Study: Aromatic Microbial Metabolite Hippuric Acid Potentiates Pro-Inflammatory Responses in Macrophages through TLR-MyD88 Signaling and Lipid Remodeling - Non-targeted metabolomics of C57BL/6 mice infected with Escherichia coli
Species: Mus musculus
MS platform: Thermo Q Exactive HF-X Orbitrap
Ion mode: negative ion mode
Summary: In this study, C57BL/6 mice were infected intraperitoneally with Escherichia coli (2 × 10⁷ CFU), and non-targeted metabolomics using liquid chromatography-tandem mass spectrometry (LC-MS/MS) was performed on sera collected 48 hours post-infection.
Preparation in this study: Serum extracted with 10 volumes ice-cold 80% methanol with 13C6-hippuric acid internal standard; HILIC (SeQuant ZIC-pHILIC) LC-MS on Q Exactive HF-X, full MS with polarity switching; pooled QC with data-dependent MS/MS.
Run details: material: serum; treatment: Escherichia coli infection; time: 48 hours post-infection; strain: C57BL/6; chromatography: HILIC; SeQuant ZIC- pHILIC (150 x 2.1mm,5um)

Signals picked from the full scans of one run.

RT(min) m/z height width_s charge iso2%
1.77 401.218 3.4e5 17 - -
1.77 598.316 3.2e5 13 - -
1.77 385.187 3.1e5 8 - -
1.77 486.344 3.1e5 10 - -
1.77 403.234 3.0e5 12 - -
1.77 483.117 3.0e5 18 - -
1.77 281.288 2.9e5 11 - -
1.77 462.299 2.6e5 4 - -
1.77 449.328 2.5e5 13 - -
1.77 128.574 2.5e5 10 - -
1.77 145.087 2.2e5 9 - -
1.77 304.256 2.1e5 11 - -
1.77 248.080 2.1e5 16 - -
1.79 566.326 3.0e6 19 1 -
1.79 478.294 2.5e6 18 1 -
1.79 461.269 1.9e6 15 1 -
1.79 458.240 1.1e6 15 - -
1.79 155.071 8.9e5 19 - -
1.79 455.221 7.5e5 12 - -
1.79 246.081 5.8e5 9 - -
1.79 495.260 3.0e5 11 - -
1.79 184.098 2.7e5 10 - -
1.79 508.341 2.5e5 8 - -
1.79 179.589 2.4e5 7 - -
1.79 466.308 2.4e5 11 - -
1.81 463.283 3.1e6 13 1 -
1.81 507.252 2.2e6 17 - -
1.81 542.326 2.2e6 12 - -
1.81 522.357 2.2e6 17 1 -
1.81 78.959 2.0e6 9 - -
1.81 137.024 1.8e6 8 - -
1.81 162.023 5.4e5 10 - -
1.81 243.045 5.0e5 13 - -
1.81 512.279 5.0e5 17 - -
1.81 436.283 4.9e5 12 - -
1.81 377.270 4.9e5 9 - -
1.81 141.594 4.9e5 15 - -
1.81 135.092 4.5e5 9 - -
1.81 199.098 4.4e5 13 - -
1.81 242.049 3.7e5 10 - -
1.81 544.342 2.9e5 13 - -
1.81 296.099 2.6e5 12 - -
1.81 134.061 2.3e5 7 - -
1.81 80.965 2.3e5 16 - -
1.83 365.233 2.8e6 13 1 -
1.83 483.252 1.5e6 15 - -
1.83 490.294 9.8e5 17 1 -
1.83 496.281 7.7e5 17 - -
1.83 570.342 7.5e5 15 - -
1.83 536.279 6.8e5 16 - -
1.83 521.344 6.0e5 11 - -
1.83 163.040 5.7e5 15 - -
1.83 254.103 4.7e5 9 - -
1.83 504.310 4.1e5 17 - -
1.83 203.093 3.6e5 15 - -
1.83 375.182 2.5e5 8 - -
1.83 128.573 2.4e5 12 - -
1.83 343.192 2.2e5 11 - -
1.83 271.156 2.2e5 13 - -
1.83 225.008 2.1e5 8 - -
1.85 117.071 2.5e6 11 1 -
1.85 452.278 1.8e6 12 1 -
1.85 281.258 9.7e5 10 - -
1.85 255.241 9.5e5 10 - -
1.85 157.087 6.4e5 12 - -
1.85 474.263 4.6e5 11 - -
1.85 483.243 4.3e5 16 - -
1.85 253.225 3.8e5 11 - -
1.85 201.077 3.7e5 17 - -
1.85 149.061 3.5e5 17 - -
1.85 564.310 3.3e5 13 - -
1.85 300.181 2.7e5 10 - -
1.85 491.242 2.7e5 9 - -
1.85 181.027 2.5e5 10 - -
1.85 568.362 2.3e5 15 - -
1.87 147.066 4.0e6 10 - -
1.87 488.279 3.7e6 13 1 -
1.87 115.076 2.9e6 43 - -
1.87 152.996 1.9e6 8 - -
1.87 345.207 1.8e6 17 1 -
1.87 180.019 1.6e6 11 - -
1.87 492.310 1.4e6 15 1 -
1.87 178.581 1.3e6 9 - -
1.87 214.109 1.2e6 10 - -
1.87 358.170 1.0e6 9 - -
1.87 136.040 9.2e5 13 - -
1.87 125.001 6.9e5 11 - -
1.87 145.083 5.0e5 12 - -
1.87 140.084 4.9e5 6 - -
1.87 423.252 4.8e5 12 - -
1.87 151.016 4.2e5 8 - -
1.87 137.001 3.5e5 7 - -
1.87 301.202 3.3e5 21 - -
1.87 267.124 3.1e5 16 - -
1.87 288.620 3.1e5 10 - -
1.87 387.239 2.9e5 8 - -
1.87 574.316 2.2e5 11 - -
1.87 108.814 2.2e5 7 - -
1.87 211.098 2.2e5 20 - -
1.89 377.197 3.8e6 10 1 -
1.89 78.959 2.6e6 7 - -
1.89 202.108 2.6e6 11 1 -
1.89 468.249 2.3e6 10 1 -
1.89 137.024 1.9e6 6 - -
1.89 183.066 1.8e6 9 - -
1.89 405.265 1.7e6 12 1 -
1.89 520.341 1.7e6 16 - -
1.89 236.093 1.4e6 7 - -
1.89 170.082 1.3e6 10 - -
1.89 407.221 1.3e6 8 - -
1.89 492.250 1.3e6 11 1 -
1.89 602.311 1.3e6 16 1 -
1.89 578.311 1.1e6 9 1 -
1.89 419.257 8.6e5 12 1 -
1.89 163.113 8.4e5 37 - -
1.89 550.316 6.7e5 15 - -
1.89 431.220 6.5e5 8 - -
1.89 450.263 5.6e5 10 - -
1.89 151.040 5.2e5 10 - -
1.89 164.072 4.8e5 8 - -
1.89 212.093 4.5e5 8 - -
1.89 150.097 4.3e5 8 - -
1.89 145.085 4.3e5 13 - -
1.89 540.274 4.1e5 10 - -
1.89 108.310 3.3e5 16 - -
1.89 108.311 3.0e5 12 - -
1.89 439.274 3.0e5 12 - -
1.89 102.311 2.9e5 9 - -
1.89 102.310 2.8e5 9 - -
1.89 521.240 2.7e5 7 - -
1.89 297.153 2.6e5 8 - -
1.89 497.285 2.4e5 12 - -
1.89 108.815 2.1e5 6 - -
1.90 130.087 3.2e6 7 - -
1.90 554.311 1.6e6 9 1 -
1.90 250.109 1.4e6 7 - -
1.90 255.225 1.3e6 9 - -
1.90 313.119 1.1e6 7 - -
1.90 96.960 9.2e5 9 - -
1.90 255.227 6.4e5 8 - -
1.90 540.331 5.6e5 10 - -
1.90 540.310 4.9e5 13 - -
1.90 217.108 4.3e5 9 - -
1.90 255.244 4.2e5 11 - -
1.90 443.257 3.6e5 7 - -
1.90 345.171 3.5e5 7 - -
1.90 211.134 2.6e5 9 - -
1.90 163.105 2.5e5 17 - -
1.90 451.343 2.4e5 7 - -
1.92 415.198 3.8e6 6 - -
1.92 533.021 2.4e6 6 1 -
1.92 216.124 2.2e6 6 - -
1.92 135.045 1.7e6 7 - -
1.92 347.223 1.6e6 7 1 -
1.92 128.586 1.6e6 4 - -
1.92 183.033 1.4e6 7 - -
1.92 543.329 7.2e5 13 - -
1.92 281.256 6.8e5 8 - -
1.92 255.239 5.9e5 10 - -
1.92 185.082 5.8e5 26 - -
1.92 85.066 4.6e5 7 - -
1.92 238.072 4.0e5 9 - -
1.92 509.239 4.0e5 6 - -
1.92 525.271 4.0e5 7 - -
1.92 528.295 3.7e5 7 - -
1.92 134.084 3.6e5 7 - -
1.92 335.223 3.6e5 7 - -
1.92 451.247 3.4e5 12 - -
1.92 279.160 3.4e5 4 - -
1.92 473.231 2.9e5 6 - -
1.92 233.103 2.9e5 7 - -
1.92 105.056 2.8e5 13 - -
1.94 178.033 1.9e6 6 - -
1.94 393.265 1.6e6 3 - -
1.94 379.213 1.5e6 4 - -
1.94 180.030 1.2e6 3 - -
1.94 248.096 1.0e6 8 - -
1.94 537.235 8.4e5 4 - -
1.94 381.228 7.7e5 3 - -
1.94 159.066 7.3e5 3 - -
1.94 143.071 4.8e5 11 - -
1.94 299.187 4.1e5 10 - -
1.94 171.066 4.0e5 21 - -
1.94 97.066 3.8e5 8 - -
1.94 157.050 3.7e5 8 - -
1.94 238.075 3.4e5 9 - -
1.94 245.103 3.2e5 9 - -
1.94 258.134 3.1e5 8 - -
1.94 364.221 3.0e5 7 - -
1.94 145.050 2.2e5 12 - -
1.94 353.233 2.2e5 7 - -
1.96 149.001 4.2e6 3 - -
1.96 255.160 4.1e6 3 - -
1.96 188.093 4.0e6 6 - -
1.96 190.054 3.4e6 4 - -
1.96 85.029 3.2e6 4 - -
1.96 201.113 1.4e6 6 - -
1.96 133.051 1.3e6 3 - -
1.96 140.081 1.3e6 3 - -
1.96 183.068 1.2e6 3 - -
1.96 253.145 1.2e6 4 - -
1.96 178.051 1.1e6 7 - -
1.96 176.039 1.0e6 3 - -
1.96 142.051 9.7e5 3 - -
1.96 103.040 7.1e5 3 - -
1.96 480.110 4.9e5 3 - -
1.96 143.035 4.5e5 4 - -
1.96 179.011 4.3e5 10 - -
1.96 187.098 2.9e5 16 - -
1.96 234.081 2.8e5 11 - -
1.96 243.124 2.7e5 11 - -
1.96 165.019 2.5e5 17 - -
1.96 187.061 2.4e5 9 - -
1.96 245.139 2.3e5 8 - -
1.98 73.029 2.5e6 7 - -
1.98 244.119 5.5e5 9 - -
1.98 310.130 3.2e5 3 - -
2.00 169.098 2.5e6 10 1 -
2.00 174.957 9.0e5 7 - -
2.00 102.056 7.5e5 22 - -
2.00 123.902 3.4e5 16 - -
2.00 156.946 2.1e5 6 - -
2.00 184.062 2.0e5 12 - -
2.02 123.022 2.9e5 10 - -
2.02 242.104 2.6e5 13 - -
2.03 75.010 9.2e5 3 - -
2.03 170.997 5.9e5 11 - -
2.03 128.035 5.6e5 18 - -
2.03 147.030 4.0e5 13 - -
2.03 137.987 2.8e5 11 - -
2.03 117.019 2.3e5 44 - -
2.03 189.077 2.3e5 9 - -
2.03 140.072 2.3e5 10 - -
2.05 154.037 3.7e5 35 - -
2.05 100.986 2.9e5 21 - -
2.05 124.040 2.4e5 12 - -
2.05 161.045 2.2e5 12 - -
2.05 113.024 2.1e5 11 - -
2.07 172.958 2.2e5 12 - -
2.17 84.009 2.3e6 58 - -
2.22 103.999 3.1e5 27 - -
2.24 74.996 5.9e5 4 - -
2.26 139.023 2.4e5 52 - -
2.28 219.175 4.0e6 122 - -
2.30 460.259 4.8e5 10 - -
2.32 308.268 3.3e5 22 - -
2.33 75.021 5.7e5 10 - -
2.33 74.999 3.9e5 19 - -
2.33 885.551 3.1e5 26 - -
2.35 75.014 1.6e6 9 - -
2.35 74.975 2.1e5 10 - -
2.39 309.280 9.8e5 27 - -
2.39 281.256 6.3e5 16 - -
2.39 96.960 5.3e5 22 - -
2.39 197.155 3.7e5 26 - -
2.39 329.240 3.4e5 21 - -
2.39 331.264 3.1e5 21 - -
2.41 297.153 2.7e5 41 - -
2.41 240.169 2.5e5 24 - -
2.41 280.232 2.4e5 18 - -
2.43 301.217 1.5e6 28 - -
2.45 328.236 3.2e6 25 - -
2.45 251.202 1.6e6 30 - -
2.45 70.314 7.7e5 27 - -
2.45 281.258 7.4e5 10 - -
2.45 279.242 6.6e5 10 - -
2.45 255.241 6.6e5 16 - -
2.45 271.228 4.6e5 27 - -
2.45 321.243 3.6e5 16 - -
2.45 243.197 2.5e5 29 - -
2.45 239.202 2.5e5 29 - -
2.45 172.142 2.4e5 25 - -
2.45 293.212 2.4e5 22 - -
2.46 305.249 1.6e6 26 1 -
2.46 223.170 7.4e5 31 - -
2.46 69.810 7.4e5 29 - -
2.46 108.996 5.8e5 41 - -
2.46 255.239 5.3e5 12 - -
2.46 279.241 4.8e5 16 - -
2.46 86.000 4.7e5 41 - -
2.46 270.252 4.2e5 9 - -
2.46 242.184 3.8e5 17 - -
2.46 200.174 3.5e5 19 - -
2.46 268.236 3.3e5 21 - -
2.46 333.207 2.4e5 11 - -
2.46 223.028 2.3e5 39 - -
2.46 70.061 2.2e5 22 - -
2.46 70.060 2.1e5 28 - -
2.46 279.196 2.0e5 32 - -
2.48 275.202 4.6e5 19 - -
2.48 330.252 3.4e5 24 - -
2.48 466.308 2.6e5 20 - -
2.48 221.155 2.4e5 28 - -
2.48 293.176 2.4e5 24 - -
2.50 225.186 2.8e6 27 - -
2.50 252.205 2.8e5 26 - -
2.50 92.022 2.5e5 25 - -
2.52 255.226 9.2e5 11 - -
2.52 279.225 7.2e5 15 - -
2.52 217.018 4.2e5 19 - -
2.52 129.019 3.8e5 12 - -
2.52 180.030 3.4e5 21 - -
2.52 302.221 3.4e5 24 - -
2.52 213.186 3.3e5 16 - -
2.52 253.209 3.2e5 12 - -
2.52 313.239 3.1e5 24 - -
2.52 117.092 2.4e5 7 - -
2.52 299.259 2.1e5 12 - -
2.54 304.236 1.6e6 26 1 -
2.54 307.264 9.3e5 25 - -
2.54 297.243 6.8e5 25 - -
2.54 279.226 6.2e5 11 - -
2.54 285.271 4.5e5 31 - -
2.54 344.231 4.5e5 15 - -
2.54 697.435 3.9e5 13 - -
2.54 347.210 3.5e5 18 - -
2.54 499.293 3.5e5 21 - -
2.54 70.817 3.2e5 28 - -
2.54 265.217 2.5e5 24 - -
2.54 247.171 2.2e5 10 - -
2.56 242.221 4.2e5 18 - -
2.58 249.186 4.7e5 28 - -
2.58 185.118 2.8e5 26 - -
2.60 143.108 3.4e6 111 - -
2.60 155.108 8.4e5 12 - -
2.60 75.015 7.9e5 7 - -
2.60 248.080 6.4e5 26 - -
2.60 94.038 6.3e5 47 - -
2.60 226.189 4.0e5 32 - -
2.60 238.109 2.6e5 21 - -
2.60 321.044 2.6e5 27 - -
2.60 431.211 2.2e5 24 - -
2.61 91.022 3.8e6 48 - -
2.61 241.217 2.0e6 31 - -
2.61 163.113 1.4e6 37 - -
2.61 135.971 4.9e5 37 - -
2.61 213.150 4.9e5 30 - -
2.61 157.087 4.0e5 43 - -
2.61 183.066 2.9e5 27 - -
2.61 756.556 2.5e5 22 - -
2.61 307.166 2.5e5 17 - -
2.63 498.290 9.0e5 25 - -
2.63 171.103 5.0e5 57 - -
2.63 512.269 4.8e5 27 - -
2.63 821.576 4.5e5 25 - -
2.63 894.588 4.0e5 17 - -
2.63 141.011 2.9e5 22 - -
2.63 199.098 2.4e5 16 - -
2.63 148.070 2.3e5 13 - -
2.63 146.025 2.0e5 28 - -
2.65 138.020 3.5e6 66 - -
2.65 101.061 3.0e6 37 1 -
2.65 154.087 8.1e5 29 - -
2.65 135.045 5.3e5 32 - -
2.65 239.060 2.6e5 20 - -
2.65 848.596 2.6e5 32 - -
2.65 153.982 2.4e5 13 - -
2.65 154.100 2.1e5 12 - -
2.65 550.316 2.0e5 24 - -
2.67 133.051 1.6e6 28 - -
2.67 141.092 5.5e5 25 - -
2.67 115.004 3.2e5 13 - -
2.67 142.602 2.9e5 15 - -
2.67 186.114 2.9e5 15 - -
2.69 142.100 1.0e6 22 - -
2.69 311.223 6.7e5 30 - -
2.69 166.994 6.6e5 124 - -
2.69 68.996 3.8e5 25 - -
2.71 91.022 3.7e6 58 - -
2.71 165.056 1.2e6 31 - -
2.71 842.557 8.3e5 28 - -
2.71 75.005 4.0e5 7 - -
2.71 201.077 2.4e5 19 - -
2.71 895.592 2.2e5 24 - -
2.73 206.082 2.2e6 29 1 -
2.73 239.140 8.0e5 27 - -
2.73 115.921 6.5e5 12 - -
2.73 844.573 5.6e5 29 - -
2.73 698.488 2.8e5 26 - -
2.73 540.310 2.2e5 7 - -
2.73 199.076 2.0e5 21 - -
2.73 330.171 2.0e5 10 - -
2.74 169.018 3.3e6 12 - -
2.74 283.191 6.2e5 17 - -
2.74 213.015 6.1e5 29 - -
2.74 116.928 4.5e5 16 - -
2.74 134.895 2.2e5 11 - -
2.76 121.029 3.8e6 22 - -
2.76 147.066 3.7e6 16 - -
2.76 115.076 3.1e6 65 1 -
2.76 463.283 1.5e6 20 1 -
2.76 130.944 8.0e5 11 - -
2.76 196.025 7.3e5 29 - -
2.76 508.260 4.9e5 8 - -
2.76 606.343 4.5e5 23 - -
2.76 870.588 4.4e5 28 - -
2.76 210.008 3.6e5 6 - -
2.76 699.497 2.8e5 22 - -
2.76 493.314 2.3e5 4 - -
2.76 135.945 2.1e5 8 - -
